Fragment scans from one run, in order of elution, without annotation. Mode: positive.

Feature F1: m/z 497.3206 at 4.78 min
85.096 2
87.040 1
89.054 8
90.059 1
99.111 1
113.129 1
124.077 1
127.144 1
133.083 13
144.073 1
155.097 1
166.087 2
169.197 1
177.112 5
188.100 2
199.123 1
257.243 1
301.268 1
327.200 2
395.223 2
395.729 1
486.330 1
494.309 4
494.811 2
495.311 1
495.343 2
495.393 4
497.320 100

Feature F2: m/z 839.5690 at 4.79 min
835.617 2
836.620 1
837.556 1
839.569 100

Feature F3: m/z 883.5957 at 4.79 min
133.081 1
862.622 1
879.639 1
880.648 1
883.595 100

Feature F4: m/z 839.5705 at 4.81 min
835.614 2
836.621 1
839.570 100

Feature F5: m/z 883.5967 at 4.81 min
879.648 2
880.637 1
883.595 100

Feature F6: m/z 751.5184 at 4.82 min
748.573 1
751.518 100

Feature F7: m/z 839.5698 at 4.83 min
835.618 1
836.617 1
839.570 100

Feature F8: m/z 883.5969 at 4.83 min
862.609 1
879.646 2
880.648 2
883.596 100

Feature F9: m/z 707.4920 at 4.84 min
365.137 1
707.492 100

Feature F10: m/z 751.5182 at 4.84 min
751.518 100

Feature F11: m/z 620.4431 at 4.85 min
540.006 2
620.443 100

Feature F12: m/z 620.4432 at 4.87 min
540.004 2
620.443 100

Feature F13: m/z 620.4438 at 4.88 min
540.004 2
620.443 100

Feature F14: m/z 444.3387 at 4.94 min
179.068 2
259.033 3
315.097 7
333.110 3
371.160 2
389.170 10
390.176 2
444.339 100

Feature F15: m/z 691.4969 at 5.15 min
90.060 1
146.097 1
163.035 1
177.088 1
207.124 1
221.151 1
261.112 1
295.149 1
314.165 1
337.104 2
349.231 1
356.283 1
366.155 2
451.263 3
510.411 1
527.348 1
598.787 1
629.419 1
655.574 1
675.440 1
679.449 1
688.258 1
688.480 4
688.559 1
689.421 5
689.476 5
689.929 1
691.495 100

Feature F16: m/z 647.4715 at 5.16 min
89.056 1
149.061 1
159.103 1
165.127 1
174.954 1
195.097 1
209.115 1
225.110 1
251.156 1
254.979 1
317.214 1
323.256 1
337.103 16
337.256 1
338.106 1
358.161 1
395.366 1
396.366 1
429.268 1
561.666 1
585.411 1
644.406 1
644.440 2
644.955 1
645.392 3
645.451 5
645.907 1
647.472 100

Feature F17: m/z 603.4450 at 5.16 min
232.158 1
243.127 1
253.140 1
258.109 1
261.109 2
290.230 1
291.208 1
307.179 1
311.256 1
333.296 1
337.299 1
363.173 1
365.136 2
422.332 1
428.214 1
439.259 1
443.406 1
447.359 1
541.377 1
553.368 1
600.355 1
600.412 2
600.923 2
601.365 3
601.399 2
601.430 3
601.928 1
603.445 100

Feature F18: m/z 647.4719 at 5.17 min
135.087 1
137.102 1
155.083 1
177.110 1
189.163 1
227.175 1
239.150 1
261.204 1
265.182 1
269.220 1
275.207 1
281.237 2
283.123 1
303.160 1
319.229 1
337.104 14
338.105 2
339.100 1
365.137 1
437.345 1
439.351 1
443.347 1
457.356 1
644.388 2
644.446 3
645.406 4
645.457 5
647.470 100

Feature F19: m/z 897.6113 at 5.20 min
337.097 1
451.304 1
465.336 1
531.371 1
876.634 1
893.513 1
893.575 1
893.655 3
894.476 1
894.564 1
894.663 1
895.576 2
897.612 100

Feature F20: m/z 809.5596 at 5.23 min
471.236 1
483.338 1
495.261 1
805.600 1
806.609 1
807.530 1
809.560 100

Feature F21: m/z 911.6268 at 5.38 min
221.137 1
347.257 1
583.886 1
826.530 1
907.559 1
907.613 2
907.680 3
908.041 1
908.613 1
908.662 1
909.561 1
909.616 1
911.626 100

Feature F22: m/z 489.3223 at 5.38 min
124.079 2
133.080 3
165.124 2
166.090 4
173.076 2
191.141 3
207.055 2
209.132 3
245.130 2
247.152 2
254.145 2
276.148 2
353.292 2
359.261 2
407.036 2
409.317 2
413.320 9
439.362 3
471.354 2
473.359 2
478.337 2
486.278 3
486.347 16
486.408 2
487.227 2
487.301 11
487.359 20
489.321 100

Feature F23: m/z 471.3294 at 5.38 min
113.056 4
149.055 3
183.080 2
195.121 4
221.129 2
227.124 2
257.174 2
271.068 2
293.208 3
311.228 3
319.270 2
347.249 2
384.298 2
391.337 6
413.373 3
427.354 2
433.305 3
435.331 3
437.348 5
443.298 3
453.327 4
455.343 4
468.313 22
468.380 2
468.814 9
468.840 6
469.330 13
471.334 100

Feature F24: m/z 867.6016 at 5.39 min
551.322 2
552.331 1
559.281 1
863.563 1
863.643 1
864.510 1
864.596 1
864.651 1
865.600 1
867.601 100

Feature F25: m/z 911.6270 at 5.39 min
121.099 1
162.071 1
259.169 1
299.242 1
350.212 1
437.349 1
457.376 1
463.027 1
483.171 1
487.310 1
488.385 1
491.332 1
497.350 1
551.310 1
559.291 2
567.437 1
585.419 1
860.538 1
907.535 1
907.670 3
908.591 2
908.686 2
909.470 1
909.564 2
909.617 2
909.671 1
909.724 1
911.626 100

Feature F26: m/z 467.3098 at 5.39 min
81.064 6
108.086 3
135.114 5
149.059 5
167.106 3
177.115 4
181.120 4
187.146 4
215.168 4
217.082 4
217.169 3
219.201 3
283.273 3
285.188 3
305.245 3
411.322 11
411.354 3
423.330 8
446.363 3
452.363 3
453.327 7
463.336 3
464.321 4
464.377 5
465.291 6
465.330 6
465.372 4
467.310 100

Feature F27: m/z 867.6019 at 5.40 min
551.319 4
552.327 1
559.293 1
863.579 1
863.643 2
864.619 1
864.644 1
865.527 1
865.594 1
867.600 100

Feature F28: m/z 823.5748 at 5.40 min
819.566 1
819.629 1
820.525 1
820.634 1
821.574 1
823.575 100

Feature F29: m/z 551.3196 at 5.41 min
138.999 1
157.011 1
177.115 2
193.121 1
209.116 1
216.135 1
223.063 1
231.088 1
281.693 1
283.265 2
353.109 1
382.439 1
430.001 1
449.251 2
451.261 3
452.275 1
473.333 1
477.240 3
478.244 2
479.264 1
493.238 2
540.959 1
547.354 1
548.316 1
548.395 2
549.304 10
549.374 6
551.320 100

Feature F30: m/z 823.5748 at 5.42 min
133.080 1
819.526 1
819.589 1
819.621 1
820.567 1
820.631 1
821.545 1
821.581 1
823.575 100

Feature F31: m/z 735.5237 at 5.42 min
735.523 100

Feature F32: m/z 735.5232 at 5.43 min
735.523 100

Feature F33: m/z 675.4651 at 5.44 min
133.080 2
155.111 2
168.100 2
177.114 3
309.283 3
315.125 2
337.105 8
338.101 3
347.259 3
348.253 3
365.137 29
366.137 5
379.201 3
395.292 3
467.359 3
578.064 2
671.439 4
672.436 95
672.934 47
673.435 44
673.585 3
673.942 14
675.466 100

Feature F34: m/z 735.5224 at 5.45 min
733.465 1
735.522 100

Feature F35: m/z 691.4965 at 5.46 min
691.367 3
691.496 100

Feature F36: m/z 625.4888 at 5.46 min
89.055 7
133.084 8
177.110 5
221.137 2
299.293 3
343.319 2
415.253 3
540.005 4
545.402 4
622.028 100
623.032 25
625.488 11

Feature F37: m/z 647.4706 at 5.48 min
337.106 2
647.471 100

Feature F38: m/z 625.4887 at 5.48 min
89.055 2
133.084 2
477.988 2
540.004 5
545.403 12
546.408 4
622.028 100
623.032 27
625.486 3

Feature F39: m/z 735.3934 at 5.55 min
122.066 1
133.081 2
142.091 1
177.109 1
209.115 1
261.109 1
265.244 1
311.141 1
337.107 1
366.305 1
408.224 1
419.305 1
422.334 1
523.843 1
565.335 1
615.440 3
634.450 1
635.464 1
655.513 1
656.511 1
708.453 1
731.522 6
732.459 1
732.531 4
733.425 1
733.507 4
733.546 3
735.393 100

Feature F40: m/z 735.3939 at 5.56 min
115.069 1
149.132 1
169.186 1
177.112 2
215.100 1
223.134 2
244.164 1
274.127 1
293.194 1
309.126 1
337.106 2
384.066 1
399.325 1
405.356 1
407.368 1
419.316 1
421.349 1
534.481 1
611.475 1
615.442 2
616.408 1
633.472 1
635.463 1
656.494 1
731.531 7
732.529 10
733.513 8
735.394 100

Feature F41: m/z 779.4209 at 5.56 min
89.055 1
151.108 1
155.184 1
175.125 3
227.239 1
247.829 1
337.102 5
338.112 1
365.135 2
383.309 1
441.230 1
465.334 1
585.303 1
659.463 2
660.512 1
678.485 4
678.531 1
679.483 3
699.526 2
700.523 2
775.544 7
775.634 1
775.986 1
776.486 3
776.551 7
777.029 1
777.541 9
779.418 100

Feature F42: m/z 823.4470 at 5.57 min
99.076 2
100.070 2
101.093 2
115.074 2
117.090 2
157.124 3
166.128 3
176.131 2
321.187 2
337.089 2
349.264 2
365.132 3
476.326 2
477.333 3
521.427 2
604.547 2
623.536 2
628.429 2
722.518 6
723.513 3
743.555 3
744.556 3
819.575 9
820.453 2
820.552 10
821.554 15
821.747 2
823.445 100

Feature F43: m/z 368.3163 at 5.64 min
91.055 7
97.094 5
137.027 4
141.125 5
165.160 11
167.060 5
189.165 9
193.161 4
217.003 4
245.228 4
249.218 5
251.242 4
263.236 4
264.240 6
267.230 4
280.263 5
310.256 7
320.292 5
324.331 4
326.309 21
333.327 4
350.347 4
352.223 4
365.141 8
366.141 100
366.199 7
366.378 6
368.314 55

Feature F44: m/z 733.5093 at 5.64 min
117.086 5
119.050 2
165.091 2
166.129 2
168.116 2
195.799 2
215.161 2
236.144 2
247.829 2
261.108 2
265.156 2
273.194 2
277.143 2
291.217 2
295.150 2
311.232 2
313.170 2
337.112 3
365.137 2
375.214 2
421.347 2
432.295 2
505.346 2
729.496 2
730.541 5
731.447 9
731.524 21
733.509 100

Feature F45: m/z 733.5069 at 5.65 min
99.041 4
109.082 5
137.106 6
157.102 6
166.123 6
173.125 5
175.127 7
214.133 6
261.113 4
266.139 4
305.127 4
321.249 4
331.249 4
337.099 6
399.321 4
421.350 4
441.273 6
469.349 4
545.465 4
675.560 5
695.529 6
718.979 5
730.390 5
730.523 9
731.215 4
731.393 4
731.513 48
733.507 100

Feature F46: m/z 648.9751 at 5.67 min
87.038 4
99.077 12
101.091 3
108.083 9
115.072 5
117.087 19
137.103 12
146.111 3
173.114 4
175.131 18
195.148 4
204.153 4
224.168 4
233.170 13
234.175 4
291.220 4
309.226 5
320.234 3
320.749 4
335.183 6
337.105 100
338.107 26
405.290 4
483.362 3
645.444 6
646.465 6
647.409 7
647.459 10

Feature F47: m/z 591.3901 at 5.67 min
83.080 6
111.113 7
113.103 7
133.087 10
144.060 6
161.130 6
177.112 9
186.121 6
191.129 5
203.178 6
211.152 7
216.072 5
231.158 8
267.151 8
269.285 5
342.285 5
411.366 19
412.369 9
414.372 5
421.329 7
569.192 6
587.406 9
587.897 7
588.392 7
588.467 22
589.400 44
589.436 26
591.392 100

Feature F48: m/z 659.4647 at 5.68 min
81.028 13
113.128 11
115.074 14
117.087 46
157.099 24
157.123 12
175.130 41
186.123 100
215.144 39
233.172 23
235.160 13
244.160 26
273.188 24
305.160 16
331.219 15
389.254 39
438.289 19
447.291 27
466.305 11
467.312 12
505.334 19
563.380 17
621.406 16
656.417 26
657.364 16
657.427 21
657.490 71
659.466 20

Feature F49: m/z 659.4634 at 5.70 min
81.026 26
101.090 11
115.073 15
117.089 49
157.099 45
175.128 31
186.122 43
214.134 17
215.146 44
233.176 11
244.166 18
247.826 15
273.188 17
305.165 16
380.247 19
409.269 12
445.268 19
447.295 22
467.315 14
496.335 15
503.322 17
505.337 12
563.375 18
621.414 15
656.448 17
657.322 11
657.487 100
659.466 28

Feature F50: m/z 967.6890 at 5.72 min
173.152 1
175.131 1
233.171 1
291.213 1
885.063 1
963.728 2
964.737 1
965.670 1
967.689 100

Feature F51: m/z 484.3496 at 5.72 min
81.026 59
82.030 8
85.099 9
115.073 9
115.107 48
117.087 44
118.091 10
173.151 100
174.157 13
175.123 8
175.137 10
185.132 35
195.126 12
199.137 8
214.157 19
215.128 8
231.194 31
232.195 9
289.240 26
309.276 10
313.207 8
356.259 8
371.245 16
445.318 8
481.345 35
481.388 15
481.819 14
482.385 17

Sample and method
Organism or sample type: Homo sapiens
Acquired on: maXis
Clinical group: healthy
Material: skin
Title: DrugMetabolism
Tags: fecal, urine, skin, healthy subjects, drug metabolism
